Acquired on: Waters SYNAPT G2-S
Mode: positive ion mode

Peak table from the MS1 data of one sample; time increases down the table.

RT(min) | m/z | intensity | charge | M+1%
10.88 | 421.333 | 2.0e2 | - | -
10.88 | 311.148 | 1.5e2 | - | -
10.88 | 285.167 | 1.5e2 | - | -
10.96 | 313.163 | 3.8e2 | - | -
10.96 | 283.225 | 3.8e2 | - | -
10.96 | 181.095 | 2.9e2 | - | -
10.96 | 325.195 | 2.8e2 | - | -
10.96 | 190.097 | 2.7e2 | - | -
10.96 | 232.169 | 2.4e2 | - | -
10.96 | 343.170 | 2.3e2 | - | -
10.96 | 271.115 | 2.1e2 | - | -
10.96 | 277.142 | 2.1e2 | - | -
10.96 | 368.427 | 2.1e2 | - | -
10.96 | 235.166 | 2.0e2 | - | -
10.96 | 184.980 | 1.9e2 | - | -
10.96 | 685.434 | 1.8e2 | - | -
10.96 | 234.894 | 1.7e2 | - | -
10.96 | 132.988 | 1.6e2 | - | -
11.02 | 457.272 | 7.6e2 | - | -
11.02 | 352.899 | 6.6e2 | - | -
11.02 | 265.144 | 2.4e2 | - | -
11.02 | 152.083 | 2.0e2 | - | -
11.02 | 253.143 | 1.6e2 | - | -
11.02 | 311.928 | 1.3e2 | - | -
11.02 | 208.131 | 1.1e2 | - | -
11.07 | 843.730 | 6.6e2 | - | -
11.07 | 338.108 | 2.2e2 | - | -
11.07 | 692.834 | 2.1e2 | - | -
11.07 | 152.108 | 1.8e2 | - | -
11.07 | 179.118 | 1.5e2 | - | -
11.15 | 187.095 | 5.8e2 | - | -
11.15 | 221.163 | 5.0e2 | - | -
11.15 | 139.088 | 4.3e2 | - | -
11.15 | 149.085 | 3.0e2 | - | -
11.15 | 225.111 | 3.0e2 | - | -
11.15 | 178.134 | 2.6e2 | - | -
11.15 | 217.081 | 2.1e2 | - | -
11.21 | 285.133 | 4.4e2 | - | -
11.21 | 259.151 | 2.5e2 | - | -
11.21 | 457.349 | 2.2e2 | - | -
